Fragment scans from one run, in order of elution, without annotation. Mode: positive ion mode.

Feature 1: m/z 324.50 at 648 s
(85.029 185), (174.091 185), (191.086 117), (212.098 153), (213.108 109), (215.116 225), (216.102 113), (227.120 196), (231.114 124), (240.086 115), (241.098 327), (251.129 143), (255.111 476), (256.110 152), (269.131 173), (273.121 110), (283.107 388), (287.139 160), (297.128 167), (299.135 129), (301.119 611), (302.126 145), (310.201 663), (311.203 150), (313.154 331), (315.133 1000), (316.133 375), (317.126 209)

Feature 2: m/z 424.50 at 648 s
(112.894 148), (133.084 141), (149.024 153), (181.085 336), (237.150 397), (295.098 201), (299.138 1000), (300.141 199), (321.116 156), (395.224 163), (400.989 152), (401.133 152), (401.175 344), (403.152 262), (407.182 198), (408.206 154), (409.186 431), (410.184 192), (410.242 143), (412.241 150), (413.183 177), (413.266 205), (414.285 172), (415.240 311), (417.154 502), (418.144 284), (419.162 228), (421.222 145)

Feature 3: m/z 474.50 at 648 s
(133.084 281), (147.065 300), (221.084 274), (273.122 376), (295.105 247), (305.148 587), (337.098 277), (341.017 854), (342.015 433), (343.014 315), (369.127 296), (429.088 645), (430.092 347), (445.120 1000), (446.125 467), (447.122 410), (453.198 599), (455.178 305), (460.249 646), (461.166 287), (461.240 280), (462.180 438), (463.186 331), (463.281 302), (464.174 294), (466.174 281), (469.155 607), (470.161 261)

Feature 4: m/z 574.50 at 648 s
(343.167 1000), (344.171 431), (345.174 83), (464.217 45), (465.227 54), (466.235 169), (467.243 241), (468.242 86), (565.259 22)

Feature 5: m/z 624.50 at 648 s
(221.084 116), (281.050 86), (355.070 272), (356.074 117), (357.071 87), (365.145 165), (381.117 344), (602.257 105), (603.351 88), (606.327 144), (607.248 111), (607.320 128), (608.344 106), (610.178 590), (611.178 303), (611.277 142), (612.176 269), (612.282 104), (613.191 145), (613.301 1000), (614.297 496), (615.291 282), (617.260 102), (617.470 98), (619.489 96), (620.379 116), (621.253 150), (622.300 100)

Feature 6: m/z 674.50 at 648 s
(355.070 220), (429.086 296), (429.166 287), (462.268 432), (463.264 235), (480.279 489), (482.258 296), (649.249 354), (651.259 794), (653.294 1000), (654.266 261), (655.293 740), (656.312 299), (657.220 599), (657.336 610), (658.217 373), (661.268 562), (662.284 667), (663.272 330), (664.328 921), (665.255 246), (665.324 548), (665.382 273), (667.260 264), (668.309 282), (669.311 540), (671.218 245), (671.276 446)

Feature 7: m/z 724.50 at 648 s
(421.043 399), (607.129 477), (608.122 971), (609.124 577), (610.129 483), (625.126 1000), (626.140 339), (627.138 388), (701.342 468), (702.279 237), (703.288 265), (704.247 243), (705.245 259), (707.269 585), (708.442 266), (709.240 254), (709.326 702), (711.278 268), (711.376 319), (712.313 298), (713.315 486), (715.278 400), (716.312 356), (717.265 261), (717.367 414), (720.349 822), (721.231 328), (721.357 453)

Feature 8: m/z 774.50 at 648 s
(756.280 244), (757.347 456), (758.221 282), (758.362 195), (758.497 187), (759.231 326), (760.214 196), (760.451 239), (761.420 260), (762.249 273), (762.383 304), (763.231 195), (763.421 181), (764.109 501), (764.390 174), (765.357 254), (766.146 670), (766.396 269), (767.133 284), (767.350 196), (768.139 175), (769.381 298), (770.204 196), (770.377 1000), (771.375 783), (772.392 197)

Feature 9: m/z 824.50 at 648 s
(355.095 388), (766.357 390), (801.334 543), (801.469 327), (802.375 1000), (803.375 618), (804.122 325), (804.325 473), (805.934 325), (806.094 400), (807.379 327), (809.370 400), (809.487 399), (810.326 732), (810.503 531), (811.315 456), (811.384 601), (812.513 476), (813.360 586), (814.248 292), (815.437 293), (816.384 366), (817.410 917), (818.406 623), (819.415 714), (820.308 440), (821.004 438), (824.492 496)

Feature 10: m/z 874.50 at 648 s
(851.278 264), (853.299 278), (854.476 255), (855.359 339), (856.431 365), (857.341 376), (857.413 255), (858.327 291), (858.737 243), (861.126 413), (861.445 1000), (861.515 244), (862.456 597), (863.724 269), (865.409 305), (866.469 245), (867.395 281), (867.534 244), (868.891 306), (869.428 465), (869.665 243), (869.864 330), (871.607 292), (872.224 439), (872.564 294), (872.806 244), (872.995 292)

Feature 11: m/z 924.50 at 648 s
(901.351 156), (902.467 133), (903.293 161), (904.325 196), (905.477 1000), (906.325 173), (906.468 220), (907.476 156), (907.735 248), (908.081 150), (908.261 139), (908.510 232), (908.803 138), (910.251 174), (911.382 169), (911.541 249), (912.311 139), (912.542 279), (913.731 133), (914.413 169), (915.392 348), (916.444 196), (918.415 174), (919.441 209), (919.956 145), (920.355 134), (921.511 467), (921.991 128)

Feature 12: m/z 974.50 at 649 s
(950.504 646), (951.248 613), (951.494 552), (952.397 487), (953.365 394), (953.799 345), (954.773 410), (955.590 535), (956.122 408), (957.409 490), (958.962 536), (959.498 475), (960.112 397), (960.440 348), (961.452 426), (963.472 411), (965.555 1000), (966.476 493), (967.128 540), (968.405 475), (969.361 366), (970.353 381), (970.551 397), (970.988 686), (971.805 475), (972.004 525), (972.397 477), (972.598 956)

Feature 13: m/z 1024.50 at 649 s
(1002.134 376), (1002.344 409), (1002.526 409), (1007.205 377), (1007.462 331), (1008.124 333), (1008.404 584), (1009.486 333), (1009.572 1000), (1010.547 855), (1011.210 409), (1012.484 316), (1013.071 347), (1014.395 364), (1014.636 413), (1015.110 523), (1016.000 316), (1016.447 493), (1017.547 522), (1018.465 411), (1018.622 477), (1020.434 397), (1020.528 318), (1021.365 475), (1021.563 606), (1022.097 443), (1022.553 493), (1022.946 399)

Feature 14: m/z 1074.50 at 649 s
(1050.842 297), (1051.625 209), (1052.444 192), (1052.549 218), (1053.595 1000), (1053.948 227), (1054.457 455), (1054.572 448), (1055.421 175), (1055.583 228), (1056.562 219), (1057.463 245), (1057.646 210), (1058.057 227), (1058.418 370), (1061.056 185), (1061.618 177), (1063.239 193), (1063.459 184), (1064.569 281), (1065.422 211), (1065.581 210), (1065.837 175), (1066.329 193), (1067.491 246), (1068.707 176), (1070.303 212), (1070.439 309)

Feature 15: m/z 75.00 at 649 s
(50.013 26), (53.000 83), (53.039 63), (55.053 21), (58.064 29), (59.048 1000), (60.046 36), (60.078 91), (61.036 132), (69.044 106), (70.063 51), (71.063 24), (72.079 40)

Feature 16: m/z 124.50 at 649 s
(55.052 48), (56.050 68), (58.064 502), (59.048 261), (59.071 201), (61.028 59), (65.038 56), (67.053 78), (69.068 61), (70.063 206), (71.054 68), (72.079 160), (73.064 162), (77.037 45), (79.051 41), (84.045 118), (86.096 98), (91.053 82), (103.054 79), (109.008 49), (114.091 64), (115.054 72), (116.069 79), (118.084 1000), (119.089 142), (120.079 79), (121.025 100), (122.094 109)

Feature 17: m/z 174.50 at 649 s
(55.055 227), (70.064 323), (77.038 246), (81.068 345), (91.052 430), (93.060 304), (103.039 337), (107.047 280), (107.080 280), (115.052 272), (117.062 275), (120.081 1000), (129.067 317), (130.065 328), (132.081 350), (133.074 221), (135.042 640), (135.096 223), (136.080 307), (141.957 291), (143.078 312), (149.024 875), (150.114 235), (152.143 227), (157.094 327), (162.109 780), (163.037 334), (171.149 251)

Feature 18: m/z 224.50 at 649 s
(73.065 106), (91.054 111), (111.118 106), (121.068 112), (125.015 407), (145.102 112), (149.024 461), (151.077 130), (159.066 254), (165.056 172), (173.085 117), (177.057 127), (181.086 180), (185.120 249), (188.072 169), (195.121 112), (203.063 1000), (204.069 150), (205.159 720), (206.161 131), (207.171 113), (214.093 127), (215.124 115), (217.108 281), (219.176 229), (220.182 296), (221.186 139), (222.113 120)

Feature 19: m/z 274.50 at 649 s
(57.071 29), (85.028 24), (121.027 38), (133.096 26), (147.081 25), (148.077 21), (149.024 1000), (150.028 117), (161.100 23), (167.075 22), (193.089 26), (201.050 31), (205.088 58), (210.094 20), (219.134 21), (225.107 26), (226.101 23), (227.126 22), (233.104 30), (239.133 50), (241.102 25), (251.202 21), (253.147 27), (254.176 29), (255.113 24), (267.154 21), (272.194 24)

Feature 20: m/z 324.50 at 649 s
(85.029 270), (190.086 149), (212.098 146), (215.116 349), (216.108 276), (226.079 156), (227.118 325), (231.115 203), (241.097 422), (243.107 168), (251.125 143), (255.109 436), (256.105 227), (269.126 253), (271.136 174), (283.107 678), (284.111 165), (287.137 166), (300.215 188), (301.116 780), (302.120 150), (310.200 919), (311.203 261), (313.149 488), (314.162 217), (315.134 1000), (316.129 282), (317.114 193)

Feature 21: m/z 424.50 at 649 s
(112.895 181), (149.022 190), (181.084 486), (185.117 246), (221.083 203), (237.148 798), (295.109 197), (299.137 1000), (300.143 385), (302.759 178), (313.151 195), (341.011 177), (367.132 204), (401.179 562), (402.175 280), (403.169 505), (406.171 193), (409.159 208), (409.217 194), (413.190 262), (413.257 233), (415.131 210), (415.187 195), (417.150 543), (418.148 196), (418.204 210), (419.150 340), (421.261 243)

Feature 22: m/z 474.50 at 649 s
(133.083 203), (147.064 267), (207.030 253), (221.083 294), (273.124 332), (281.048 189), (295.100 193), (303.134 182), (305.149 389), (314.176 213), (341.017 801), (342.018 255), (343.017 204), (369.117 359), (429.087 439), (430.095 222), (445.119 1000), (446.130 290), (447.122 431), (453.189 386), (455.187 193), (459.170 229), (460.244 460), (461.235 324), (464.134 189), (467.205 178), (468.217 184), (469.154 476)

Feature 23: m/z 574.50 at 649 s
(342.074 20), (343.163 1000), (344.167 400), (345.172 81), (464.217 34), (465.219 45), (466.232 180), (467.238 219), (468.244 66), (553.267 38), (558.351 24), (559.477 28), (569.282 20)

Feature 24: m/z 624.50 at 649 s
(221.084 98), (281.052 115), (355.070 404), (356.069 93), (357.066 120), (365.147 148), (381.119 403), (382.125 94), (601.246 135), (603.300 141), (604.309 199), (605.257 108), (606.326 162), (607.310 152), (609.310 124), (610.184 685), (611.180 383), (611.293 217), (612.179 395), (612.293 106), (613.185 111), (613.298 1000), (614.175 99), (614.304 465), (615.291 215), (617.272 158), (617.464 171), (619.301 101)

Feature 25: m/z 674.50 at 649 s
(341.016 316), (445.159 300), (462.266 394), (463.180 289), (528.195 355), (651.255 531), (652.264 301), (653.301 980), (654.277 345), (654.335 687), (655.297 823), (657.229 772), (657.346 438), (661.242 315), (662.395 294), (663.281 514), (664.328 1000), (664.424 305), (665.326 705), (666.277 441), (667.204 336), (669.317 801), (671.196 412), (671.299 888)

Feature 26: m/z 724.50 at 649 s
(395.061 314), (423.043 212), (519.143 207), (607.127 516), (608.129 1000), (609.129 492), (610.133 498), (625.144 662), (626.146 287), (627.142 323), (701.250 209), (701.404 203), (702.346 227), (709.242 229), (709.346 286), (711.280 357), (712.254 204), (713.328 299), (714.372 281), (715.337 224), (717.261 217), (717.355 250), (718.280 230), (719.250 225), (719.345 410), (720.366 565), (721.374 404), (722.390 224)

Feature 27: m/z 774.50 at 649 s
(664.090 234), (751.272 210), (752.785 179), (753.305 218), (754.311 218), (756.303 360), (757.350 331), (758.214 333), (758.351 219), (759.206 196), (760.218 182), (760.405 340), (761.358 196), (762.442 204), (763.343 204), (764.123 380), (764.335 190), (765.123 243), (766.148 859), (766.401 220), (767.135 334), (767.339 259), (768.142 267), (768.211 198), (768.373 243), (769.361 213), (770.374 1000), (771.372 534)

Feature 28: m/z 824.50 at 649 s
(787.100 322), (801.212 437), (801.373 891), (802.224 393), (802.462 367), (803.298 478), (803.381 410), (804.101 679), (805.286 396), (805.411 424), (807.339 511), (807.392 339), (808.335 682), (809.346 397), (810.294 355), (810.378 542), (811.372 469), (812.285 824), (813.112 512), (813.401 412), (814.431 385), (815.404 743), (815.650 396), (816.354 314), (817.432 1000), (819.326 385), (820.297 329), (821.361 414)

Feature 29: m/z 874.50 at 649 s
(688.415 400), (842.019 233), (842.306 233), (851.282 222), (852.450 312), (853.257 249), (853.355 236), (854.216 261), (854.312 327), (854.527 289), (855.313 249), (856.405 237), (857.372 462), (857.478 235), (858.357 496), (860.367 235), (860.433 276), (860.536 235), (861.452 1000), (862.484 464), (864.023 421), (866.273 238), (868.534 238), (870.419 225), (871.582 290)

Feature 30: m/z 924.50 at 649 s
(902.250 270), (904.564 303), (905.162 292), (905.352 403), (905.471 1000), (905.968 259), (906.471 518), (907.444 280), (908.567 259), (908.942 293), (910.356 258), (910.564 270), (912.511 293), (913.459 418), (913.765 314), (915.396 339), (917.435 351), (918.443 249), (919.405 454), (920.964 295), (921.214 248), (921.497 591), (922.353 250), (922.505 375)

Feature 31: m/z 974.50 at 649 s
(949.972 483), (950.511 555), (951.495 486), (952.171 536), (952.600 380), (953.419 797), (953.576 415), (954.174 413), (955.252 365), (955.392 606), (955.552 432), (957.337 380), (957.439 537), (960.189 382), (960.580 472), (961.977 450), (963.487 681), (964.083 680), (964.482 402), (965.540 437), (966.555 771), (967.536 451), (968.600 505), (969.465 367), (970.505 383), (970.689 368), (971.401 630), (972.593 1000)

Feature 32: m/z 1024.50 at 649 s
(1000.825 349), (1001.613 595), (1002.228 351), (1002.621 509), (1003.369 526), (1004.507 367), (1004.885 353), (1005.047 385), (1007.458 545), (1007.823 388), (1009.215 350), (1009.403 420), (1009.545 1000), (1010.574 759), (1010.660 386), (1011.594 351), (1012.545 425), (1015.005 636), (1015.621 353), (1016.412 725), (1016.569 353), (1018.469 352), (1018.627 353), (1020.380 443), (1021.149 371), (1021.570 408), (1022.237 337), (1022.578 584)

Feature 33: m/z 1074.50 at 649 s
(1050.243 283), (1050.566 260), (1051.107 238), (1052.572 225), (1053.574 1000), (1054.324 226), (1054.439 237), (1054.595 499), (1055.396 250), (1055.576 428), (1057.896 284), (1058.117 331), (1058.506 391), (1059.499 321), (1060.542 227), (1061.153 227), (1061.894 332), (1062.624 215), (1063.242 308), (1063.503 215), (1064.919 309), (1065.582 250), (1067.391 216), (1067.739 382), (1068.167 286), (1069.549 443), (1070.470 214), (1070.610 251)

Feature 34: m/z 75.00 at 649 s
(53.001 92), (53.039 81), (55.056 30), (56.049 30), (57.034 38), (58.063 60), (59.051 1000), (60.052 97), (60.080 55), (61.034 185), (64.000 24), (65.039 20), (69.044 170), (70.065 135), (72.080 34)

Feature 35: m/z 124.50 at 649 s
(55.052 112), (58.064 920), (59.048 206), (59.072 288), (61.040 60), (65.038 260), (69.067 79), (70.065 293), (71.065 55), (72.080 312), (73.063 186), (77.037 97), (79.054 72), (84.043 176), (84.080 161), (86.094 98), (91.053 105), (93.063 118), (103.052 71), (105.068 71), (107.071 76), (108.080 85), (114.090 66), (116.065 125), (118.085 1000), (120.081 81), (121.028 108), (122.096 135)

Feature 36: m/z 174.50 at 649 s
(65.040 244), (69.071 186), (71.049 188), (73.066 225), (91.056 359), (103.047 333), (105.072 311), (107.074 230), (110.067 234), (111.088 183), (119.087 200), (120.083 640), (131.088 246), (133.070 212), (135.043 390), (135.101 259), (136.076 270), (137.093 260), (149.023 390), (149.091 184), (153.124 196), (156.086 219), (161.077 325), (162.110 1000), (163.041 245), (169.088 310), (170.097 281), (171.148 282)

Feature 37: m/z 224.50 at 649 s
(73.065 73), (91.055 76), (93.070 106), (111.118 63), (117.069 81), (118.066 63), (121.066 104), (123.118 80), (125.016 321), (129.068 98), (131.084 62), (139.113 65), (145.103 100), (149.023 373), (159.066 119), (165.057 81), (177.056 80), (181.088 80), (185.121 131), (188.074 127), (191.117 114), (203.064 1000), (204.064 129), (205.161 352), (206.160 129), (209.147 67), (217.103 90), (220.184 150)

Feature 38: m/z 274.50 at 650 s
(57.069 32), (85.026 25), (121.029 39), (129.070 21), (133.084 24), (147.077 22), (149.023 1000), (150.026 133), (166.083 39), (181.088 24), (193.088 25), (201.049 42), (205.087 79), (212.118 36), (223.097 40), (225.107 41), (233.124 22), (239.117 21), (241.096 34), (251.128 31), (252.168 26), (254.171 47), (255.112 58), (261.081 25), (263.103 27), (268.190 30), (270.274 26), (272.179 22)

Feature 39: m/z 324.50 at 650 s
(85.028 195), (174.088 181), (191.082 150), (198.085 113), (213.102 121), (215.117 728), (216.114 233), (227.115 169), (228.102 121), (231.112 109), (240.093 127), (241.097 351), (255.111 488), (256.103 214), (269.129 225), (283.107 514), (284.106 166), (287.140 179), (299.140 143), (300.216 137), (301.118 776), (303.127 156), (310.201 593), (311.202 188), (313.154 375), (315.132 1000), (316.130 312), (317.136 140)

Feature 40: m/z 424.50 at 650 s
(149.025 291), (181.087 660), (237.151 938), (257.139 276), (287.103 250), (299.143 1000), (311.116 285), (321.128 238), (392.220 254), (399.243 284), (401.179 545), (403.135 297), (405.180 240), (405.231 305), (409.195 540), (411.232 319), (412.240 290), (412.283 621), (413.137 262), (413.280 280), (414.192 310), (414.283 309), (415.163 281), (415.205 234), (415.260 243), (417.156 682), (418.148 643), (421.177 350)

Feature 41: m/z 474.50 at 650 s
(133.088 272), (147.068 296), (207.034 357), (221.087 434), (273.122 396), (287.147 557), (305.151 333), (341.020 909), (342.024 331), (343.022 331), (345.144 294), (429.092 758), (430.097 380), (445.124 990), (446.122 499), (447.124 283), (453.173 800), (454.181 337), (459.297 357), (460.249 672), (461.156 271), (461.242 331), (462.156 349), (463.186 436), (464.283 296), (467.239 281), (469.151 1000), (470.150 432)

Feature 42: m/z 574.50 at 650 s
(343.165 1000), (344.167 637), (345.168 79), (464.211 59), (465.225 46), (466.230 171), (467.242 259), (468.245 84), (553.281 29), (555.241 23), (559.475 28), (560.316 31), (561.248 26), (561.490 21), (565.274 22), (567.288 22), (569.298 45), (572.309 20)

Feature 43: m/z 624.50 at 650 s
(221.082 112), (301.154 104), (355.069 401), (356.067 159), (365.149 107), (381.126 157), (414.297 109), (606.322 180), (607.306 146), (608.376 109), (609.300 109), (610.185 806), (611.180 526), (611.280 306), (612.174 514), (612.276 133), (613.189 167), (613.300 1000), (614.174 110), (614.309 324), (615.298 192), (617.467 139), (619.237 201), (619.501 104), (620.262 107), (620.389 142), (621.261 94), (621.308 142)

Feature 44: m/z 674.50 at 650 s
(299.136 150), (429.088 226), (429.172 261), (431.088 171), (462.272 299), (463.178 170), (651.284 241), (653.293 355), (653.363 159), (654.353 221), (655.300 433), (656.310 178), (657.231 135), (657.379 188), (658.293 169), (661.260 223), (662.277 305), (663.284 387), (664.334 1000), (665.318 697), (666.274 185), (667.275 146), (668.236 141), (669.312 519), (670.260 165), (670.336 204), (671.292 380), (672.301 136)

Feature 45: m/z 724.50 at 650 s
(395.068 233), (421.045 434), (607.121 511), (608.133 1000), (609.126 511), (610.131 453), (625.135 808), (626.147 457), (627.131 382), (628.132 226), (701.362 434), (703.293 396), (704.258 292), (706.424 253), (707.281 247), (708.294 234), (709.332 479), (711.283 241), (712.292 294), (713.355 249), (714.379 360), (716.315 229), (717.363 321), (718.334 262), (719.222 295), (720.378 468), (721.371 388), (722.365 237)

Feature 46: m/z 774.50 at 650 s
(544.039 230), (752.348 322), (753.312 283), (755.302 205), (757.361 559), (758.236 1000), (758.401 234), (759.218 323), (760.323 206), (760.402 285), (761.214 336), (761.366 388), (761.435 259), (763.433 310), (764.117 638), (764.388 233), (764.476 234), (765.122 207), (765.386 561), (766.153 732), (766.193 274), (767.159 286), (767.369 507), (768.486 259), (770.135 285), (770.388 576), (771.374 601), (772.412 234)

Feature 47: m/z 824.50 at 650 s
(355.069 323), (688.465 326), (711.317 332), (771.447 392), (801.336 442), (801.502 352), (802.424 662), (803.304 733), (805.399 621), (806.462 486), (806.650 488), (808.137 354), (808.494 399), (810.138 354), (810.288 469), (810.433 399), (811.305 333), (811.424 577), (812.511 447), (813.410 447), (814.354 1000), (815.374 824), (815.716 584), (816.345 379), (817.428 491), (818.429 381), (819.301 491), (821.261 670)

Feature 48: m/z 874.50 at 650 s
(841.296 316), (854.141 555), (854.708 739), (857.376 438), (859.440 304), (860.015 369), (860.521 406), (860.725 373), (860.943 438), (861.343 441), (861.457 1000), (862.441 643), (862.938 337), (864.486 646), (865.276 422), (865.402 304), (866.145 406), (866.374 339), (866.444 541), (866.742 303), (867.242 304), (867.395 406), (868.423 593), (869.430 459), (869.546 306), (871.383 341), (872.064 304), (872.792 507)

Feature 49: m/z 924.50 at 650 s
(900.554 225), (901.198 204), (901.409 276), (902.429 358), (903.434 216), (904.160 225), (905.199 351), (905.361 248), (905.473 1000), (906.488 681), (907.453 308), (908.273 394), (908.352 176), (909.265 258), (909.569 205), (910.225 186), (910.571 186), (911.471 226), (912.529 300), (913.786 290), (915.348 176), (916.360 185), (916.782 207), (918.484 330), (919.982 186), (920.445 330), (921.466 437), (921.551 281)

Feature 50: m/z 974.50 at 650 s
(947.413 356), (950.480 254), (950.581 252), (951.509 403), (952.447 254), (953.589 317), (953.779 372), (954.229 231), (954.403 232), (955.242 231), (955.384 253), (955.578 360), (959.388 350), (959.477 286), (960.350 350), (962.572 318), (962.773 233), (963.481 1000), (964.577 213), (965.272 298), (965.525 607), (966.562 278), (967.143 309), (968.447 318), (971.401 373), (971.600 235), (972.200 246), (972.592 588)

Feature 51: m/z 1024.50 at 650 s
(1001.275 190), (1002.617 198), (1003.154 209), (1004.376 336), (1005.014 238), (1006.398 199), (1009.545 1000), (1009.847 238), (1010.088 189), (1010.342 219), (1010.610 259), (1011.374 280), (1011.923 210), (1012.013 289), (1013.585 199), (1015.612 210), (1015.874 270), (1016.563 250), (1017.548 199), (1017.625 321), (1018.508 310), (1020.525 259), (1021.439 221), (1021.542 191), (1021.610 211), (1021.766 211), (1022.553 281), (1022.605 201)

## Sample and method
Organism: Homo sapiens
MS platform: TripleTOF 5600+
Method: SWATH positive mode
Material: serum
Clinical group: NASH with hepatocellular carcinoma
Dataset: Metabolomics and Lipidomics Screening Reveal Reprogrammed Signaling Pathways toward Cancer Development in Non-Alcoholic Steatohepatitis
